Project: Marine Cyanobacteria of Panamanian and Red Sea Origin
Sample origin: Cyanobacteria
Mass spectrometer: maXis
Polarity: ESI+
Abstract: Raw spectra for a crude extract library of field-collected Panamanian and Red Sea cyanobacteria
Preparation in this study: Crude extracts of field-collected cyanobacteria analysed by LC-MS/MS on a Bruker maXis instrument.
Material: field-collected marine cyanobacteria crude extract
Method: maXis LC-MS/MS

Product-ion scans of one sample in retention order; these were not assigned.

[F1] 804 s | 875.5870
strong (>30%): 323.1133 872.6184 873.6225 875.5849
medium (5-30%): 259.0950 277.1069 305.1005 324.1163 334.1635 374.1983 420.2034 700.4735 703.4389 812.5898 813.6027 815.5626 816.5673 871.6022

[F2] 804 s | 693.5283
strong (>30%): 693.5274
medium (5-30%): 411.2711 663.4207
weak (<5%): 140.1452 238.1510 285.0964 353.2323 412.2692 420.2903 482.3792 664.4219 688.8505 690.5338 690.6634 691.1735 691.4551 691.5306

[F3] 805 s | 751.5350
strong (>30%): 751.5345
medium (5-30%): 233.0827 237.2189 261.0731 267.0853 275.1201 307.0768 341.1635 381.1529 438.2255 469.2748 495.2919 496.2992 497.3045 523.3138 747.5583 749.4969 749.5168

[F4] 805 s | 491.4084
strong (>30%): 491.4079
medium (5-30%): 489.3179

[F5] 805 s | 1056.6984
strong (>30%): 1056.6929
medium (5-30%): 398.2029 444.2033 462.2346 607.2587 884.5614 886.5469 996.6767 997.6757 998.7090
weak (<5%): 352.1916 399.2041 416.1931 445.2108 518.2792 936.6432 945.5569 1001.6734

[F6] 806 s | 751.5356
strong (>30%): 751.5342
medium (5-30%): 221.0782 222.1208 238.0437 267.0887 280.0853 285.0921 289.1365 381.1546 390.2123 438.2184 455.2258 469.2589 495.2900 497.2998 747.5134 748.5362 749.5060

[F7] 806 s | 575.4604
strong (>30%): 188.9260 235.1985 239.0624 351.1711 463.3058 464.3081 533.3203 573.4462
medium (5-30%): 345.2370 348.2410 352.1739 572.4831

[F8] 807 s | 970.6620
strong (>30%): 970.6591
medium (5-30%): 308.1703 344.1895 354.1703 372.1767 400.1799 418.1834 420.1942 492.2486 738.4941 858.5119 910.6342 911.6530 967.6078 967.7130
weak (<5%): 118.1190 122.0959 419.1908

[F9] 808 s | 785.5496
strong (>30%): 360.2317 783.5054 785.5489
medium (5-30%): 99.0495 173.1552 185.1347 301.2212 376.1641 535.2624 678.4680 783.0632 783.5864

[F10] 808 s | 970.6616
strong (>30%): 970.6589
medium (5-30%): 354.1727 400.1754 401.1797 418.1867 419.1910 850.6313 859.5267 910.6420 911.6317 912.6628 968.7020
weak (<5%): 118.1245 122.0944 336.1590 364.1684 402.1842 858.5380

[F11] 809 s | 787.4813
strong (>30%): 787.4781
medium (5-30%): 279.0829 348.1911 360.2362 361.2356 465.2564 517.2633 518.2578 534.2564 535.2759 548.4091 617.4012 678.4550 783.5043 783.5631 784.5027 784.5693 785.5487

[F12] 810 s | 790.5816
strong (>30%): 790.5809
medium (5-30%): 122.0958 277.1018 305.1043 323.1123 360.2388 361.2407 535.2666 548.3925 577.3850 678.4524 679.4533 786.5502 787.0285 787.4788 787.5403 787.5796 788.4848

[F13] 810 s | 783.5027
strong (>30%): 783.5012
medium (5-30%): 122.0977 146.1164 220.1424 276.2002 297.0970 359.1837 403.2416 601.3743 779.3979 779.5418 780.5323 780.5776 781.4102 781.5200 781.6272

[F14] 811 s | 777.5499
strong (>30%): 267.0882 775.5394 777.5493
medium (5-30%): 109.0815 221.0828 223.1035 249.0783 250.0797 265.0709 491.2711 521.2982 548.3297 605.4009 663.4153 666.4233 717.5290 718.5294 774.6040

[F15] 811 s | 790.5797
strong (>30%): 790.5772
medium (5-30%): 235.1026 323.1118 348.1825 360.2317 379.1843 436.2656 466.2834 548.3925 565.2996 677.4278 678.4510 679.4528 786.5914 787.5922 788.6024
weak (<5%): 346.2167 567.3389

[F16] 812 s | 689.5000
strong (>30%): 687.5180 689.5005
medium (5-30%): 280.0513 465.2455 466.2537 467.2676 577.3707 578.3740 579.3852 676.3986 685.5445 686.5439
weak (<5%): 306.2510 353.1151 503.3103 580.3854 629.4778 687.8690

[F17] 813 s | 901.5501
strong (>30%): 593.2745 627.2829 901.5505
medium (5-30%): 460.2267 492.2506 519.2405 520.2490 533.2571 534.2640 548.2756 567.2628 568.2638 592.2700 594.2806 626.2757 628.2863 869.5255 870.5253

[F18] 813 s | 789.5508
strong (>30%): 789.5510
medium (5-30%): 279.0894 360.2365 548.3899 677.4194 678.4425 679.4498 729.5339 785.5670 786.5850 787.5947
weak (<5%): 207.0956 236.0999 253.1296 280.0900 509.3202 675.4717 786.4990

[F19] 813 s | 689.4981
strong (>30%): 689.5004
medium (5-30%): 465.2491 577.3715 578.3768 579.3866 686.5423 687.5271
weak (<5%): 249.1443 362.2404 409.2655 426.2401 449.2806 466.2458 521.3110 579.4755 685.5202 686.3579

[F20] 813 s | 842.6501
strong (>30%): 235.0970 279.0872 297.0990 566.2906 567.2988 568.3044 733.4861 785.5926 842.6532
medium (5-30%): 207.1003 217.0878 280.0872 561.3408 621.3538 673.4706 730.5200 786.5953 840.6269

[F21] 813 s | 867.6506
strong (>30%): 272.1627 288.1620 316.1526 325.0923 360.1469 361.1578 362.1612 486.3645 519.3667 700.4847 755.5392 793.5745 812.6029 813.5981 863.5899 864.5081 865.6325 867.6473

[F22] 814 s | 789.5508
strong (>30%): 789.5511
medium (5-30%): 235.0969 279.0870 505.2769 677.4259 678.4343 729.5283 786.5862 787.5883
weak (<5%): 348.1785 506.3145 548.3940 565.3013 617.4024 618.4410 674.4625 675.4686 730.5317

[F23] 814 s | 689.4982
strong (>30%): 689.4975
medium (5-30%): 465.2459 577.3723 578.3716 579.3743 686.5445
weak (<5%): 174.1013 253.1057 353.1224 354.1288 447.2377 466.2542 521.3080 686.3788 687.5175

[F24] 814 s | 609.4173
strong (>30%): 609.4145
medium (5-30%): 107.0883 202.1654 287.2325 354.2438 368.3501 479.2681 594.3629 594.4774 606.4059 606.5724 607.4246

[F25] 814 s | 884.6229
strong (>30%): 591.2625 884.6236
medium (5-30%): 302.1751 328.1591 374.1574 392.1700 531.2394 549.2469 550.2624 559.2360 592.2719 593.2866 609.2724 610.2692 824.6104 825.5942 869.5746 880.6062

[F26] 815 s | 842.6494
strong (>30%): 279.0865 297.0959 561.3403 567.2936 673.4602 785.5890 842.6477
medium (5-30%): 280.0924 566.2875 568.2990 621.3654 674.4547 733.4872 761.6050 783.5859 784.5825 785.7032 786.5934

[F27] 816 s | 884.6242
strong (>30%): 884.6230
medium (5-30%): 261.1022 302.1688 311.2479 328.1489 356.1503 374.1578 375.1631 392.1712 531.2397 549.2510 591.2591 592.2672 608.2627 609.2718 610.2734 824.5959 825.6040

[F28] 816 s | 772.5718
strong (>30%): 391.2824 392.2852 772.5698
medium (5-30%): 207.1344 222.1553 267.0801 267.1549 321.2054 335.2201 349.2519 350.2431 466.2819 519.3650 533.3900 575.4235 576.4299 768.6017 769.5840

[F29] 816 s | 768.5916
strong (>30%): 235.0977 236.0990 279.0885 297.0963 353.1602 391.2808 465.2849
medium (5-30%): 189.0906 194.1242 207.1016 279.1566 280.0871 312.1436 354.1595 424.2727 595.4248 765.5412 768.5975

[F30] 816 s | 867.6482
strong (>30%): 360.1478 362.1671 486.3548 519.3735 811.5823 865.6304 867.6426
medium (5-30%): 235.0860 279.0873 290.1755 342.1370 346.1888 373.9148 380.1680 436.2485 700.4796 812.5935 864.6407

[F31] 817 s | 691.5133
strong (>30%): 689.4987 691.5106
medium (5-30%): 467.2672 577.3715 579.3879 580.3892
weak (<5%): 208.1015 235.1046 311.3044 360.2243 450.2519 465.2514 466.2522 468.2623 531.7200 578.3725

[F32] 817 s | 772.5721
strong (>30%): 335.2207 391.2829 772.5734
medium (5-30%): 151.0739 166.0982 207.1352 208.1051 235.0970 252.0937 279.0896 280.0903 322.2078 353.1578 355.1661 392.2846 519.3633 521.3743 596.4171

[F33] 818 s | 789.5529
strong (>30%): 789.5528
medium (5-30%): 279.0882 297.0992 617.4050 677.4265 729.5303 730.5344 786.5872
weak (<5%): 207.1020 233.0824 235.0974 251.0918 261.0760 280.0912 505.2797 618.4077 678.4294 787.5923

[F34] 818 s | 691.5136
strong (>30%): 691.5146
medium (5-30%): 467.2625 579.3880 580.3859 689.4969
weak (<5%): 277.2529 353.1118 355.1425 393.1866 449.2488 450.2628 465.2516 468.2613 577.3705 578.3780 581.3831 688.6768 689.5913

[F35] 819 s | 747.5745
strong (>30%): 747.5746
medium (5-30%): 304.1214 347.3021 469.3175 469.3543 470.3118 635.4502 636.4600 684.4401 709.5145 744.5185 744.6212 745.4411 745.5610
weak (<5%): 250.1470 505.3264 744.5733 745.0381

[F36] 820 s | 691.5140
strong (>30%): 689.4993 691.5140
medium (5-30%): 465.2453 577.3699 578.3755 579.3873 580.3912
weak (<5%): 353.1285 449.2491 466.2538 467.2620 581.3929 688.5302 689.9907

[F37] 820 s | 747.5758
strong (>30%): 747.5722
medium (5-30%): 151.0758 241.0700 278.1365 322.1422 469.3073 523.3356 584.5733 635.4485 636.4426 709.3887 710.3591 711.3755 743.5536 744.5756 744.6307 745.0358 745.5637

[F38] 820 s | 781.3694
strong (>30%): 207.1003 235.0971 279.0862 297.0982 353.1604 595.4213 672.4475 674.4587 779.5081 781.3665
medium (5-30%): 243.0649 307.2275 353.2164 354.1674 409.2166 483.2937 544.3270 562.3328

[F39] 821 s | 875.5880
strong (>30%): 259.1002 305.1022 323.1136 875.5868
medium (5-30%): 146.1165 209.0816 221.0837 245.0817 277.1082 287.0902 306.1055 324.1173 379.1731 392.1671 703.4351 815.5668 872.6254 873.6260

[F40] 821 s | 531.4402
strong (>30%): 531.4393
medium (5-30%): 294.2411 528.5492 529.3120 529.3637 529.4279 529.5402

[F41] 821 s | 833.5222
strong (>30%): 833.5196
medium (5-30%): 491.2677 517.2609 518.2679 534.2581 535.2672 536.2827 815.5104 816.5251 831.5779
weak (<5%): 101.0987 169.0472 322.2123 377.2370 461.2481 552.2891 817.5042 830.6252

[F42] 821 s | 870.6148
strong (>30%): 259.0951 287.0918 305.1014 323.1117 519.3625 867.6494 870.6057
medium (5-30%): 215.1060 221.0789 245.0838 279.0885 306.1123 379.1702 430.2950 815.5674 816.5570 816.5980 868.5630

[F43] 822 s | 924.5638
strong (>30%): 573.2465 640.2884 641.2903 642.2895 752.4155 753.4177 866.5305 922.0065
medium (5-30%): 486.3575 504.2498 528.1653 586.2200 643.2884 754.4114 864.5346 865.5410 923.0089 924.5657

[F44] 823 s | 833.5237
strong (>30%): 833.5192
medium (5-30%): 517.2625 518.2691 534.2613 535.2687 815.5109 816.5093 817.5156
weak (<5%): 169.1171 461.2295 462.2396 491.2811 519.2622 536.2744 788.4969 830.6236 831.6068 831.6736

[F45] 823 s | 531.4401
strong (>30%): 531.4379
medium (5-30%): 515.4277 529.3693 529.5460

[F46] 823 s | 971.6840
strong (>30%): 971.6801
medium (5-30%): 146.1199 215.1662 251.1373 280.1740 285.1493 326.1771 354.1719 372.1829 382.1642 400.1796 418.1890 419.1897 910.6434 911.6575 967.6835 968.7290 969.7562

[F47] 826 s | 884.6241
strong (>30%): 884.6242
medium (5-30%): 328.1526 374.1625 533.2574 592.2682 593.2731 594.2903 712.4817 772.4935 824.5993 825.6089
weak (<5%): 122.0947 329.1537 330.1675 346.1635 375.1658 773.5026 882.6592

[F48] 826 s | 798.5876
strong (>30%): 798.5916
medium (5-30%): 249.0768 265.1093 274.2604 299.1989 461.4302 547.3613 574.3431 686.4642 795.4940 795.6017 796.5991 796.7248
weak (<5%): 267.0896 340.2014 399.2244 443.2184 445.2423

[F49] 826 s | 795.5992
strong (>30%): 791.5596 792.5642 793.5710
medium (5-30%): 251.0936 252.0872 256.1311 262.0782 279.0865 280.0896 281.0872 297.0974 300.1077 574.3283 679.4504 686.4606 687.4633 731.5383 795.6010

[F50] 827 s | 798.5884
strong (>30%): 798.5870
medium (5-30%): 574.3402 686.4609 687.4656 795.5950
weak (<5%): 145.1925 203.1109 221.0791 258.1884 264.2486 280.0912 399.2255 417.2353 444.2734 444.3489 575.3388 688.4558 796.5995

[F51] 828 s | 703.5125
strong (>30%): 591.3826 703.5153
medium (5-30%): 146.1142 251.0922 258.2280 261.1934 269.1040 279.0882 279.2013 297.2138 479.2622 519.3682 592.3904 593.3943 645.4995 700.5413 701.4755 701.5414

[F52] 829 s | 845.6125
strong (>30%): 279.0870 845.6090
medium (5-30%): 233.0787 251.0911 261.0738 269.1080 280.0877 297.0951 298.0988 417.2899 561.3350 567.2913 674.4556 733.4860 785.5886
weak (<5%): 161.0931 205.0849 786.5903

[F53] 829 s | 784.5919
strong (>30%): 279.0862 297.0970
medium (5-30%): 205.0851 207.1040 233.0810 235.0977 251.0920 261.0735 280.0867 353.1591 409.2192 505.2759 595.4199 617.3997 674.4593 677.4251 707.5524 729.5248

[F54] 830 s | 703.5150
strong (>30%): 703.5104
medium (5-30%): 479.2595 591.3855 592.3871
weak (<5%): 349.1242 367.1370 461.2471 480.2668 593.3924 701.5444

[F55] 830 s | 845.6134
strong (>30%): 279.0859 845.6071
medium (5-30%): 205.0834 217.0858 233.0818 234.0867 251.0909 261.0765 280.0899 297.0969 673.4619 785.5878 786.5869
weak (<5%): 269.1018 281.0917 567.2928 733.4792 734.4866

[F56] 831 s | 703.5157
strong (>30%): 703.5126
medium (5-30%): 479.2610 591.3866 592.3890
weak (<5%): 367.1347 461.2508 480.2648 593.3921

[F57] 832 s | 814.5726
strong (>30%): 814.5664
medium (5-30%): 130.1735 134.0930 253.0703 534.2723 535.2712 536.2748 537.2701 703.5124 704.5162 810.5966 811.4968 811.5427 811.6247 812.1035 812.5490 812.5895 812.7620

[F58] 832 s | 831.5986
strong (>30%): 831.5955
medium (5-30%): 138.0695 146.1177 147.1198 150.1247 357.2394 419.2900 534.3396 557.2520 607.3408 608.3574 719.4638 720.4782 802.3774 828.6294 829.5502 829.6329 829.7536

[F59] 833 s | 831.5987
strong (>30%): 146.1178 831.5967
medium (5-30%): 147.0854 147.1245 230.2018 309.1387 476.3116 607.3450 608.3472 701.4576 719.4639 720.4745 721.4840 791.5240 828.5954 829.6227
weak (<5%): 350.1518 477.2204

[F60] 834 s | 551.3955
strong (>30%): 105.0702 253.0672 298.3477 311.2902 327.2235 472.3736 500.4160 534.5184 549.3004 549.4871

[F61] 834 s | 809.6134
strong (>30%): 809.6095
medium (5-30%): 128.1059 130.1587 146.1166 209.0799 235.0557 253.0696 325.0880 327.1416 439.2660 534.2606 535.2690 551.3960
weak (<5%): 128.1423 181.0486 440.2733 806.5286 807.5341

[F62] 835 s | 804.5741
strong (>30%): 122.0961 800.5917 801.6010 804.5657
medium (5-30%): 107.0737 123.0944 123.1112 124.0861 128.1064 157.1234 219.1014 325.0989 327.1518 439.2648 551.3862 691.4433 802.4660 802.5662

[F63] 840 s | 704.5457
strong (>30%): 286.1446 322.1643 704.5459
medium (5-30%): 190.1220 191.1290 245.1174 258.1458 304.1575 323.1673 350.1598 368.1615 434.2857 435.2937 462.2764 479.2548 591.3871 701.5311 702.5352

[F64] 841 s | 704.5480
strong (>30%): 286.1443 322.1639 704.5435
medium (5-30%): 190.1227 245.1164 258.1502 276.1602 287.1423 304.1527 305.1606 323.1710 350.1580 351.1609 434.2867 462.2836 574.4062 591.3848 701.5356

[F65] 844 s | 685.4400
strong (>30%): 685.4382

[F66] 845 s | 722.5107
strong (>30%): 685.4370
medium (5-30%): 495.2664 496.2697 551.3276 663.4567 664.4573 686.4400
weak (<5%): 439.2024

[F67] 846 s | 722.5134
strong (>30%): 685.4362
medium (5-30%): 495.2634 663.4540 686.4370
weak (<5%): 664.4514

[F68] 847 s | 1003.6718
strong (>30%): 1000.7097 1001.7157 1003.6704
medium (5-30%): 108.0763 123.1067 209.0867 235.1075 313.1087 331.1199 337.1328 377.1243 378.1347 395.1339 434.1806 451.2057 941.7086 943.6476 999.6894

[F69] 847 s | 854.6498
strong (>30%): 854.6457
medium (5-30%): 188.1102 188.1440 189.1351 190.1568 192.1742 194.0939 194.1227 194.1499 195.1021 196.1119 631.4053 741.4529 742.5221 743.5311 850.6354 851.5124 851.5945

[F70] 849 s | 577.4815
strong (>30%): 577.4797
medium (5-30%): 240.1257 268.2984 539.3035 558.5257 574.8187 575.3077 575.3782 575.4351 575.5447
weak (<5%): 281.2483 574.5544

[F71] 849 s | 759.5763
strong (>30%): 759.5742
medium (5-30%): 94.0640 95.0703 409.2711 423.1944 495.2593 535.3279 575.1429 597.5937 647.4532 648.4602 663.4387 664.4532 728.8260 756.4002 757.3632 757.5588
weak (<5%): 663.4838

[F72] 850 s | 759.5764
strong (>30%): 759.5716
medium (5-30%): 146.1136 423.1931 535.3241 647.4412 648.4523 757.4250 757.5443
weak (<5%): 537.3118 663.4463 757.6193

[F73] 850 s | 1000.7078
strong (>30%): 377.1224 943.6430 997.7073 998.6979 1000.7059
medium (5-30%): 315.1247 331.1133 349.1308 359.1104 378.1310 396.1465 416.1657 826.5612 831.5240 831.5948 940.6797 943.6909 944.6426

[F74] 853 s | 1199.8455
strong (>30%): 537.3936
medium (5-30%): 537.4695 538.3996 539.3912 577.4473 604.4854 647.2776 685.4309 686.4365 687.4206 687.4641 1199.8303
